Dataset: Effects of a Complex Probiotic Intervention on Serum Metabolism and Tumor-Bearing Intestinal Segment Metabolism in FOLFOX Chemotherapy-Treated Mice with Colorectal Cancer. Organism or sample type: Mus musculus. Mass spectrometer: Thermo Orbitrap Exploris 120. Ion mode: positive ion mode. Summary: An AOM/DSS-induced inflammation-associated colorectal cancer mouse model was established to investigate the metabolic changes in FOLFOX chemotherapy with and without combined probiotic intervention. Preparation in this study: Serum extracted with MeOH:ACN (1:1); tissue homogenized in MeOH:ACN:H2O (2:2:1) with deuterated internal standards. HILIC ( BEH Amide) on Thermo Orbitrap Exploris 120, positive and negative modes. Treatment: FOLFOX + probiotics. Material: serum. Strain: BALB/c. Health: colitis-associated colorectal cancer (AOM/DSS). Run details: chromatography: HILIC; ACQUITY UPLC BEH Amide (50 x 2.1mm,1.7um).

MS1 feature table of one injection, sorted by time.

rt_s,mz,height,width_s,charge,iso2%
168,487.034,1.0e5,5,-,-
168,457.161,8.8e4,5,-,-
168,252.157,8.3e4,5,-,-
168,183.088,7.4e4,7,-,-
168,185.071,5.7e4,8,-,-
168,290.076,1.4e6,3,2,-
168,279.039,1.3e6,6,1,-
168,383.116,9.2e5,5,1,-
168,582.120,8.5e5,3,1,-
168,282.013,8.5e5,3,-,-
168,200.044,8.1e5,3,-,-
168,116.047,6.0e5,3,-,-
168,263.061,5.7e5,5,-,-
168,323.040,5.2e5,4,-,-
168,462.077,4.7e5,3,-,-
168,435.058,3.2e5,3,-,-
168,286.090,3.2e5,5,1,58
168,220.557,3.0e5,3,-,-
168,264.145,2.9e5,3,-,-
168,307.026,2.3e5,6,-,-
168,184.003,2.3e5,5,-,-
168,266.035,2.1e5,3,-,-
168,386.124,2.0e5,8,-,-
168,363.090,2.0e5,5,-,-
168,278.574,1.9e5,3,-,-
168,151.039,1.7e5,3,-,-
168,399.080,1.3e5,4,-,-
168,348.077,1.3e5,5,-,-
168,266.172,1.3e5,7,-,-
168,265.591,1.2e5,3,-,-
168,386.146,1.1e5,3,-,-
168,142.976,9.0e4,6,-,-
168,339.060,8.7e4,3,-,-
168,291.033,7.7e4,4,-,-
168,175.560,7.4e4,3,-,-
168,306.030,6.6e4,5,-,-
168,137.107,5.9e4,8,-,-
168,98.035,5.8e4,3,-,-
168,376.102,5.4e4,7,-,-
169,219.026,3.1e6,5,-,-
169,459.102,1.7e5,5,-,-
169,364.054,1.6e5,4,-,-
169,158.996,1.5e5,5,-,-
169,158.972,1.2e5,23,-,-
169,267.132,9.7e4,3,-,-
169,85.076,9.3e4,19,-,-
169,289.071,9.0e4,5,-,-
169,250.178,8.1e4,5,-,-
169,291.069,7.0e4,4,-,-
169,331.061,6.4e4,6,-,-
169,124.050,6.2e4,7,-,-
169,100.112,6.1e4,11,-,-
169,169.170,5.7e4,10,-,-
169,325.017,5.6e4,5,-,-
170,278.076,1.2e6,3,-,-
170,390.105,1.1e6,5,-,-
170,263.074,7.9e5,5,1,-
170,359.124,5.9e5,6,1,-
170,111.016,4.8e5,6,-,-
170,212.114,3.5e5,3,-,-
170,117.102,3.0e5,7,-,-
170,430.162,2.9e5,13,-,-
170,302.084,2.3e5,5,-,-
170,102.055,2.3e5,7,-,-
170,97.076,2.2e5,19,-,-
170,279.048,1.7e5,14,-,-
170,302.063,1.6e5,7,-,-
170,429.057,1.2e5,4,-,-
170,330.098,1.1e5,5,-,-
170,379.064,1.1e5,7,-,-
170,171.113,9.2e4,8,-,-
170,163.050,9.2e4,16,-,-
170,197.053,8.3e4,4,-,-
170,218.064,8.2e4,4,-,-
170,104.053,1.6e6,4,-,-
170,293.063,1.6e6,3,1,-
170,259.115,1.4e6,3,-,-
170,406.079,1.1e6,7,-,-
170,530.829,6.9e5,3,-,-
170,541.818,5.3e5,3,2,-
170,275.089,4.6e5,3,-,-
170,294.050,3.8e5,3,-,-
170,319.103,3.0e5,3,-,-
170,264.061,1.9e5,7,-,-
170,157.083,1.6e5,16,-,-
170,103.087,1.6e5,6,-,-
170,116.082,1.4e5,9,-,-
170,197.140,1.3e5,6,-,-
170,279.093,1.3e5,12,-,-
170,126.066,1.0e5,16,-,-
170,128.101,9.7e4,16,-,-
170,315.087,8.8e4,6,-,-
170,202.069,8.8e4,5,-,-
170,386.287,8.7e4,4,-,-
170,265.116,8.7e4,5,-,-
170,216.134,8.3e4,7,-,-
170,188.082,8.1e4,17,-,-
170,309.042,7.8e4,6,-,-
170,346.072,7.3e4,5,-,-
170,210.073,7.0e4,5,-,-
